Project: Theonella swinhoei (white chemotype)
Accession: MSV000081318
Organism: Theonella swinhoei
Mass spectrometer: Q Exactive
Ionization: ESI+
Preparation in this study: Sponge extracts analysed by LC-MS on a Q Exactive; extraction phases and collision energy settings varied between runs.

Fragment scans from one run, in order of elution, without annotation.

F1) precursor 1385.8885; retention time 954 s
483.357   100%
484.360   65%
527.383   20%
370.272   14%
528.386   14%
485.364   13%
132.102   13%
509.372   12%
482.297   11%
510.375   9%
595.381   9%
282.181   9%
965.651   8%
300.191   7%

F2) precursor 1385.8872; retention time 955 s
483.357   100%
484.360   29%
527.383   21%
509.373   16%
370.273   13%
132.102   10%
595.379   10%
482.297   10%
282.181   9%
964.647   9%
296.196   8%
528.389   7%
1385.899   6%
223.168   6%

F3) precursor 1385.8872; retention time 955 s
483.357   100%
484.361   38%
527.383   21%
370.273   15%
509.374   13%
482.296   12%
132.102   11%
595.381   9%
528.387   9%
282.181   9%
296.196   7%
965.648   7%
964.646   7%
396.289   7%

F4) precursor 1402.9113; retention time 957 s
483.357   100%
1400.911   31%
484.361   29%
527.384   22%
509.373   15%
370.273   12%
964.647   12%
595.379   10%
132.102   10%
282.181   9%
1402.917   8%
482.297   8%
528.387   7%
965.650   7%

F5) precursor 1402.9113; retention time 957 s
483.357   100%
484.360   43%
527.383   24%
964.646   13%
370.272   13%
509.373   12%
482.296   11%
595.379   10%
132.102   9%
528.387   9%
965.651   8%
300.191   8%
282.180   7%
510.377   7%

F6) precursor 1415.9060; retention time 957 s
1415.913   100%
1413.919   6%
721.445   5%
717.455   4%
1131.684   3%
495.329   3%
1132.687   2%
223.170   2%
718.460   1%
722.458   1%
224.172   1%
263.202   1%
943.576   1%
1189.801   1%

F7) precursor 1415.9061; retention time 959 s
1415.914   100%
721.447   5%
717.452   5%
1131.676   3%
495.333   3%
1132.686   3%
722.457   2%
718.458   2%
496.332   1%
223.169   1%
1411.275   1%
1133.681   1%
483.361   1%
727.964   1%

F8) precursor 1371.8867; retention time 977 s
1371.886   100%
703.435   3%
1087.651   3%
691.439   3%
223.169   3%
1088.665   2%
704.443   1%
263.201   1%
155.107   1%
1157.732   1%
123.081   1%
1158.722   1%
1353.843   1%
692.440   1%

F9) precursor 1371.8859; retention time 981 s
1371.887   100%
703.438   4%
691.438   3%
1087.654   3%
1088.658   3%
495.330   2%
692.445   1%
223.169   1%
704.447   1%
677.422   1%
717.450   1%
1089.668   1%
899.556   1%
1157.721   1%

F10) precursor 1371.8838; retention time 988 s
1371.887   100%
691.437   5%
1087.650   4%
703.438   4%
1088.654   4%
692.438   2%
481.312   2%
495.329   2%
704.438   2%
223.170   1%
899.554   1%
1089.661   1%
123.081   1%
1158.734   1%

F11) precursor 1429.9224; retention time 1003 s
1429.928   100%
717.454   4%
1145.690   4%
1368.932   3%
735.465   3%
1367.923   3%
673.463   3%
495.328   2%
1146.702   2%
718.458   1%
674.469   1%
957.597   1%
223.170   1%
1189.803   1%

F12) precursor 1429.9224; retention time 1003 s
1429.929   100%
673.462   4%
735.463   4%
717.455   4%
495.328   4%
1367.922   4%
1368.936   4%
1145.690   4%
1146.696   3%
718.456   3%
674.470   2%
496.335   2%
1369.931   2%
736.473   1%

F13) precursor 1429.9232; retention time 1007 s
1429.929   100%
717.454   4%
1145.690   4%
673.463   4%
735.463   3%
1367.929   3%
495.329   3%
1368.933   3%
1146.691   2%
718.458   2%
736.473   1%
957.576   1%
223.169   1%
123.081   1%

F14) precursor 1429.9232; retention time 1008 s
1429.930   100%
717.453   5%
495.328   4%
1145.695   4%
1368.932   4%
735.464   4%
673.464   4%
1367.929   3%
1146.696   3%
674.466   2%
718.453   2%
736.466   2%
1369.940   2%
957.588   1%

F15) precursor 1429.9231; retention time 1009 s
1429.933   100%
1368.935   12%
495.327   12%
717.455   11%
1146.700   11%
673.463   9%
718.452   9%
735.461   8%
1369.923   7%
674.469   7%
1145.689   7%
1147.700   6%
736.470   6%
1367.931   5%

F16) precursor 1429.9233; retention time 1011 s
1429.929   100%
717.451   5%
1367.936   4%
1145.693   4%
735.462   3%
1368.929   3%
673.464   3%
495.328   3%
1146.692   2%
718.451   1%
957.584   1%
223.169   1%
1189.796   1%
736.474   1%

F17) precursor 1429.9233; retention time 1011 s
1429.929   100%
717.453   5%
495.327   5%
1367.928   4%
735.462   4%
673.462   4%
1368.927   4%
1145.693   3%
1146.693   3%
718.455   3%
736.467   2%
1369.943   2%
957.587   2%
674.458   1%

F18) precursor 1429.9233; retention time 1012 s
1429.933   100%
1368.940   14%
717.455   13%
495.329   12%
1146.685   10%
674.466   9%
673.463   9%
735.466   8%
718.459   8%
736.462   8%
1369.920   8%
1367.945   5%
496.335   5%
1145.698   4%

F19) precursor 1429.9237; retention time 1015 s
1429.929   100%
717.453   4%
1367.928   3%
735.462   3%
1145.692   3%
673.462   3%
495.327   3%
1368.931   3%
1146.699   2%
718.464   1%
957.594   1%
736.473   1%
1189.790   1%
674.472   1%

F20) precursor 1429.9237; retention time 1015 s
1429.928   100%
717.452   5%
673.462   4%
495.327   4%
1367.930   4%
1368.936   3%
735.464   3%
1145.689   3%
1146.688   2%
718.457   2%
736.465   2%
1369.923   2%
674.471   2%
957.594   1%

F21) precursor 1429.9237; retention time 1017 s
1429.932   100%
495.326   13%
717.456   10%
1368.949   9%
735.463   9%
1369.929   8%
1146.699   8%
673.468   8%
674.473   7%
718.464   6%
736.471   6%
1145.693   6%
958.609   3%
957.593   3%

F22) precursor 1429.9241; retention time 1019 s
1429.928   100%
717.453   4%
735.468   4%
1367.927   4%
1368.943   3%
1427.908   3%
1145.695   3%
495.332   3%
673.468   3%
1146.695   2%
223.170   1%
718.464   1%
483.362   1%
957.589   1%

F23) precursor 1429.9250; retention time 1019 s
1429.928   100%
1367.931   5%
717.459   5%
495.331   5%
735.469   4%
1368.944   4%
1145.697   3%
718.457   2%
673.463   1%
496.330   1%
736.471   1%
674.467   1%
263.203   1%
1231.061   1%

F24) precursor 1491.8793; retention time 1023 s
1491.887   100%
1394.912   47%
1393.907   42%
1395.913   25%
1474.868   23%
1473.860   22%
1475.877   12%
1375.899   9%
717.460   5%
1376.908   5%
1442.861   5%
1456.850   5%
1455.857   4%
699.446   4%

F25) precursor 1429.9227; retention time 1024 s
1429.925   100%
1427.912   17%
1145.695   5%
717.458   5%
1367.932   4%
223.169   4%
735.467   2%
673.463   2%
495.331   2%
718.460   2%
734.455   1%
447.545   1%
523.901   1%
145.101   1%

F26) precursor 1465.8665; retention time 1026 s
1465.870   100%
1349.877   19%
1368.895   18%
1367.898   15%
1350.879   15%
1448.862   14%
1447.851   13%
1181.642   4%
1351.897   3%
1433.830   3%
1416.839   3%
1397.817   3%
1137.612   3%
1430.850   3%

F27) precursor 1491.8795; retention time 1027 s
1491.885   100%
1394.911   48%
1393.906   43%
1474.879   24%
1395.900   22%
1473.851   17%
1475.882   11%
717.455   10%
1375.897   9%
1207.654   8%
1442.854   5%
1459.865   4%
1208.642   4%
1412.919   3%

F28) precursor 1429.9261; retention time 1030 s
1429.926   100%
1427.921   22%
717.460   6%
495.334   4%
1145.693   2%
718.461   2%
734.457   1%
733.454   1%
1367.936   1%
1144.696   1%
223.170   1%
1399.964   1%
496.332   1%
1122.766   1%

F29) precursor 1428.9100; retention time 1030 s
1428.917   100%
1426.944   12%
717.455   8%
495.328   6%
1143.678   4%
733.449   4%
223.169   4%
1144.662   3%
1368.916   2%
263.200   1%
734.446   1%
141.091   1%
1367.933   1%
123.081   1%

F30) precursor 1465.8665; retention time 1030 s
1465.872   100%
1350.870   21%
1349.873   18%
1448.879   17%
1367.874   16%
1447.856   15%
1368.898   14%
1182.633   5%
673.438   4%
1181.645   4%
717.457   4%
1216.650   4%
1429.829   4%
1369.900   3%

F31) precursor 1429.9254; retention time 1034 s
1429.927   100%
1427.927   14%
717.453   4%
1145.686   3%
718.453   3%
1146.696   2%
495.330   2%
735.473   1%
1090.626   1%
1362.030   1%
1227.976   1%
388.445   1%

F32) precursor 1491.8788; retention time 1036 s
1491.883   100%
1394.912   43%
1393.908   37%
1473.867   17%
1474.880   16%
1395.921   10%
1475.863   8%
1411.897   4%
1441.841   4%
1456.857   4%
1455.854   4%
717.453   3%
1375.907   3%
223.170   3%

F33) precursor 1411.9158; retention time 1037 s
1411.917   100%
717.453   14%
718.456   5%
1185.724   4%
495.329   3%
1127.680   3%
1186.729   2%
1128.684   2%
939.580   2%
1189.801   2%
223.170   1%

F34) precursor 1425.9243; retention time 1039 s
1425.934   100%
223.170   6%
731.474   6%
717.456   6%
1142.705   5%
733.449   2%
263.201   2%
495.328   2%
155.106   2%
147.115   2%
183.138   2%
160.833   2%
123.081   2%
758.126   2%

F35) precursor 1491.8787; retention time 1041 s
1491.887   100%
1394.911   41%
1393.914   39%
1395.909   26%
1474.859   24%
1473.851   16%
1475.857   13%
717.447   12%
1375.898   10%
1376.899   7%
718.462   4%
699.439   4%
356.859   4%
1208.637   4%

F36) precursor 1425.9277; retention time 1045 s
1425.931   100%
223.169   3%
731.460   3%
717.452   3%
263.201   2%
1141.697   2%
1143.951   2%
349.985   2%
828.121   2%
624.774   2%
109.101   2%
745.375   2%
1349.327   2%
668.774   2%

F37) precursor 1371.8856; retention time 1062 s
1371.888   100%
691.439   6%
703.441   5%
495.331   4%
1088.662   3%
692.440   3%
1087.646   3%
704.436   2%
899.554   1%
97.066   1%
900.562   1%
690.356   1%
944.516   1%
141.090   1%

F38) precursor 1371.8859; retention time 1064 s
1371.887   100%
691.437   5%
703.437   4%
1087.651   3%
495.331   3%
899.548   2%
692.445   2%
1088.654   1%
1157.729   1%
223.170   1%
97.065   1%

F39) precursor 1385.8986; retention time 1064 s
1385.901   100%
1383.899   9%
691.439   4%
1101.675   3%
717.456   3%
692.442   1%
495.333   1%
1367.888   1%
1102.669   1%
913.560   1%
703.442   1%
1110.298   1%
678.238   1%
406.319   1%

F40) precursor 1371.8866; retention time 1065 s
1371.887   100%
691.437   6%
703.435   6%
495.329   4%
692.438   4%
1087.654   4%
1088.658   3%
704.445   3%
899.543   2%
223.170   1%
900.552   1%
1089.667   1%
263.201   1%
496.333   1%

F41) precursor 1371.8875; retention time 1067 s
1371.887   100%
691.439   5%
1087.654   4%
703.434   4%
495.327   2%
1088.663   2%
692.444   1%
1369.899   1%
704.438   1%
899.548   1%
1176.759   1%

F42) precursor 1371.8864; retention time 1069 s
1371.887   100%
691.434   7%
703.434   5%
495.328   5%
1087.648   4%
1088.657   3%
692.443   3%
704.447   1%
1354.889   1%
1158.755   1%
1355.878   1%
742.088   1%
1039.953   1%
1089.691   1%

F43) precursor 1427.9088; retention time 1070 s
1427.914   100%
717.456   4%
1425.923   3%
733.457   3%
367.415   2%
670.286   2%
863.480   2%
1162.384   2%
1144.696   2%
597.023   2%
442.184   2%
185.928   2%
99.923   2%

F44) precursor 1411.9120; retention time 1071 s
1411.916   100%
717.455   7%
1409.900   2%
718.462   2%
1127.683   2%
1031.908   1%
1075.191   1%
1068.698   1%
1083.667   1%
406.987   1%

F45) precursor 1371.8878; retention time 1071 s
1371.888   100%
691.443   6%
1087.662   5%
1369.893   4%
703.440   4%
1088.661   4%
495.329   2%
759.660   1%
706.887   1%
648.013   1%
223.169   1%
109.958   1%

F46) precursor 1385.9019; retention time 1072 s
1385.899   100%
717.452   13%
691.441   11%
523.365   9%
369.254   8%
294.173   7%

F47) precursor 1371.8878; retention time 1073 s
1371.889   100%
223.169   22%
692.447   10%
123.080   10%
155.106   8%
857.839   7%
1230.927   7%
691.424   7%
99.081   7%
135.867   6%
466.195   6%
494.422   6%

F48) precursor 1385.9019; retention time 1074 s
1385.901   100%
691.436   5%
1101.655   3%
520.928   3%
1177.936   3%
717.464   3%
275.121   2%
272.846   2%
624.014   2%
122.134   2%

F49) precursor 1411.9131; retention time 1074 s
1411.917   100%
717.457   9%
718.464   2%
1127.687   2%
1327.547   2%
592.662   1%
1409.912   1%
717.575   1%
581.828   1%

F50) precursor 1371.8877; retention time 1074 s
1371.891   100%
665.140   3%
495.328   3%
752.982   3%
1167.406   3%
513.361   3%
727.573   3%
219.280   2%
118.018   2%
112.991   2%

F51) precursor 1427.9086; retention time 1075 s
1427.915   100%
1425.906   8%
1143.677   4%
542.290   4%
126.068   3%

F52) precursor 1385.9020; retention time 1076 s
1385.901   100%
1383.852   4%
833.415   3%
684.350   3%
1181.169   3%
130.897   3%
297.844   3%
163.152   2%

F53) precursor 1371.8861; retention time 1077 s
1371.891   100%
223.167   14%
263.200   5%
1369.880   5%
945.244   5%
123.080   5%
717.457   4%
107.086   4%
1061.346   4%
1055.971   4%
173.131   4%
134.086   4%
680.169   3%
518.383   3%

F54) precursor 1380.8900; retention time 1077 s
1380.895   100%
1378.916   12%
223.169   6%
703.437   3%
1095.685   3%
123.080   2%
263.201   2%
1369.148   2%
880.845   2%
704.450   2%
267.232   2%
362.799   2%
143.171   2%
139.007   2%

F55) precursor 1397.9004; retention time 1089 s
1397.901   100%
703.439   26%
704.442   13%
1114.673   10%
495.327   9%
1113.668   8%
1176.807   8%
1156.112   8%
1392.417   7%
718.452   7%
847.464   6%
478.731   6%
238.253   6%
123.081   6%

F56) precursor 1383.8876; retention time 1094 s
1383.887   100%
1003.268   4%
717.459   3%
1263.165   3%
832.479   2%

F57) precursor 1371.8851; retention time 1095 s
1371.888   100%
717.453   6%
677.425   3%
1088.664   3%
1150.768   2%
223.169   2%
678.434   2%
231.954   2%
856.423   2%
582.659   2%
495.332   2%
218.237   2%
262.286   2%
164.829   1%

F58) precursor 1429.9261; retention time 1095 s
1429.925   100%
1427.887   5%
752.938   4%
155.107   3%
517.235   3%
573.524   3%
515.608   2%
252.109   2%
193.995   2%

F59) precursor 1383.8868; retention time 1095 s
1383.885   100%
696.956   6%
1037.316   6%
484.807   5%
123.015   5%
704.753   5%
207.163   4%

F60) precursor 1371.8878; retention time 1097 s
1371.892   100%
717.459   13%
677.421   11%
495.333   10%
718.459   9%
1088.659   9%
678.429   5%
1087.651   4%
223.169   3%
1160.754   3%
184.145   3%
499.067   2%
588.814   2%
134.034   2%

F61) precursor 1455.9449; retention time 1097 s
1455.944   100%
761.482   6%
717.465   3%
1171.712   2%
495.328   2%
1172.730   2%
1453.978   1%
223.169   1%
284.004   1%

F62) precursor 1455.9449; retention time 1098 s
1455.943   100%
761.483   7%
495.333   6%
1172.719   3%
718.467   3%
1171.712   3%
717.457   2%
762.481   2%
1424.430   2%
683.163   2%
372.665   2%
263.203   1%
346.821   1%
386.125   1%

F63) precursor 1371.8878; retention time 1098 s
1371.887   100%
677.421   5%
717.453   4%
1087.656   4%
1088.657   2%
718.460   2%
495.329   2%
223.169   2%
899.554   1%
678.429   1%
123.081   1%

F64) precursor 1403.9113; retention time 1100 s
1403.915   100%
717.455   5%
709.450   2%
1119.696   2%
709.850   2%
670.580   1%
223.169   1%
371.384   1%
99.081   1%

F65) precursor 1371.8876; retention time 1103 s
1371.887   100%
717.455   4%
677.423   4%
1087.654   4%
495.329   2%
1088.651   2%
718.456   2%
899.546   2%
678.422   2%
223.169   1%
263.201   1%
1157.740   1%

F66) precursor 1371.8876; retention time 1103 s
1371.887   100%
717.452   6%
677.419   5%
1087.653   4%
495.327   3%
1088.659   3%
718.453   3%
678.424   2%
223.169   2%
899.557   1%
263.200   1%
123.080   1%
1158.743   1%
1089.667   1%

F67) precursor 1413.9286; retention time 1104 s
1413.930   100%
1411.924   10%
717.453   7%
719.464   6%
495.329   4%
718.453   4%
223.169   2%
1130.687   2%
941.597   1%
1128.682   1%
720.481   1%
1131.693   1%
1129.688   1%
107.086   1%

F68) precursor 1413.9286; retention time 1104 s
1413.932   100%
719.465   7%
717.454   6%
495.331   4%
718.458   4%
1129.711   3%
720.466   3%
941.600   2%
1131.685   1%
942.594   1%
1155.539   1%
315.761   1%
231.893   1%
483.172   1%

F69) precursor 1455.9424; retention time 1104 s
1455.948   100%
761.483   15%
495.330   15%
717.458   7%
762.486   5%
496.336   4%
1124.442   4%
1171.720   3%
759.016   3%
133.101   3%
410.086   3%
438.713   3%

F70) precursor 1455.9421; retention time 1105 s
1455.945   100%
761.486   4%
495.331   3%
717.456   3%
1172.723   3%
1171.707   3%
1453.947   2%
223.170   2%
718.468   1%
762.487   1%
123.081   1%
615.715   1%
1040.549   1%
578.466   1%

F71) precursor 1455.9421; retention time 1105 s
1455.945   100%
761.479   7%
717.456   4%
495.332   4%
1171.712   4%
1172.713   3%
762.488   2%
983.619   1%
718.464   1%
1255.652   1%
862.063   1%
1149.249   1%
809.110   1%
1333.117   1%

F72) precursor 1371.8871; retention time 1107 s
1371.887   100%
717.452   5%
677.420   4%
1087.641   4%
1088.663   2%
495.330   2%
718.459   2%
223.170   1%
899.553   1%
678.431   1%
263.200   1%
123.081   1%
1157.744   1%
1190.823   1%

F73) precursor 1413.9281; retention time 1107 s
1413.929   100%
1411.921   18%
717.449   6%
495.328   5%
718.463   4%
719.468   4%
1129.697   3%
941.587   1%
496.332   1%
223.169   1%
1127.704   1%
1128.693   1%
155.107   1%
592.183   1%

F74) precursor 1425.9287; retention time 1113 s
1425.934   100%
731.474   3%
788.377   2%
986.652   2%
109.857   1%

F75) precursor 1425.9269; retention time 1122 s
1425.936   100%
717.460   3%
731.471   3%
1204.811   2%
1125.112   2%
174.832   2%
498.379   1%
149.133   1%
121.101   1%
225.823   1%
932.956   1%
285.955   1%
135.083   1%

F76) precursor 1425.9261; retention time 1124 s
1425.935   100%
717.456   6%
731.474   6%
1127.693   2%
732.479   2%
718.464   2%
509.343   2%
223.169   1%
706.680   1%
454.978   1%
555.890   1%
511.590   1%
187.866   1%
246.132   1%

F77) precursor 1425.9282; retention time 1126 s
1425.935   100%
717.457   13%
731.473   12%
732.481   10%
718.457   10%
1142.712   4%
886.152   3%
613.548   3%
791.363   3%
673.932   3%
1129.705   3%
668.089   3%
158.159   2%
482.888   2%

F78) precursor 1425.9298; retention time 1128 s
1425.934   100%
717.450   4%
731.466   4%
1141.707   2%
718.461   2%
495.330   1%
509.347   1%
1203.794   1%
732.473   1%
1128.678   1%
1142.701   1%
1127.678   1%
433.218   1%

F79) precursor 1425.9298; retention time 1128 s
1425.935   100%
717.454   5%
731.472   5%
732.475   2%
1142.711   2%
1141.705   2%
495.329   2%
718.460   1%
1127.687   1%
509.344   1%
1143.722   1%
1407.944   1%
954.599   1%
539.129   1%

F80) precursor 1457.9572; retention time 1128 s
1457.960   100%
1455.956   4%
572.835   2%
1358.783   2%
1174.720   2%
640.847   2%
560.942   2%
608.366   2%
105.999   2%

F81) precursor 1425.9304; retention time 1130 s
1425.942   100%
717.458   15%
731.478   13%
718.464   12%
732.479   9%
1142.716   4%
509.343   4%
495.332   4%
954.610   3%
827.488   2%
145.101   2%

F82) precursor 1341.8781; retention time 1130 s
1341.873   100%
822.381   2%
223.171   2%
635.372   2%
1296.197   2%
691.446   2%
205.006   2%
403.867   2%
746.131   2%

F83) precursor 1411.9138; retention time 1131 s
1411.917   100%
717.455   8%
495.330   3%
718.468   2%
1252.597   2%
900.178   2%

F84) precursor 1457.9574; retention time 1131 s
1457.961   100%
763.498   5%
495.323   4%
1330.254   3%
712.613   3%
399.654   3%
1035.595   3%
441.086   3%
356.425   2%

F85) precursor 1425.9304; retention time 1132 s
1425.934   100%
717.453   4%
731.464   4%
223.168   3%
1141.708   1%
495.330   1%
718.460   1%
1127.680   1%
1128.683   1%
509.344   1%
263.199   1%
732.473   1%
953.593   1%

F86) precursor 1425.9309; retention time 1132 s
1425.935   100%
717.452   6%
731.470   6%
718.460   3%
1127.690   3%
732.476   2%
223.170   2%
1141.701   2%
1128.702   2%
1142.702   1%
495.329   1%
509.349   1%
1203.820   1%
1143.708   1%

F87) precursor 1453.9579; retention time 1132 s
1453.964   100%
759.503   2%
717.456   2%
223.169   2%
1169.711   1%
932.321   1%
495.336   1%
1073.954   1%
790.954   1%
499.137   1%
866.524   1%
643.281   1%
654.855   1%
155.107   1%

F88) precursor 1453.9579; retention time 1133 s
1453.963   100%
717.459   5%
495.331   2%
718.453   2%
223.168   2%
1386.896   2%
433.224   1%
263.199   1%

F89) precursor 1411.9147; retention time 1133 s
1411.917   100%
717.450   15%
718.453   4%
1127.667   3%
495.327   3%
1128.685   3%
1222.747   3%
1277.772   2%
919.340   2%
434.651   2%
742.166   2%
176.874   2%

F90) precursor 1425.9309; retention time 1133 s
1425.936   100%
717.451   20%
223.170   12%
731.471   11%
718.455   7%
732.471   4%
1128.677   4%
638.889   4%
719.664   4%
702.884   4%
1041.503   3%
297.182   3%
706.853   3%
509.348   3%

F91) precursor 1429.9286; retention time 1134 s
1429.930   100%
1427.944   20%
717.459   6%
495.329   2%
673.465   2%
1368.945   2%
709.457   2%
1367.933   2%
735.469   2%
1145.698   2%
1203.725   2%
718.451   1%
881.245   1%
959.595   1%
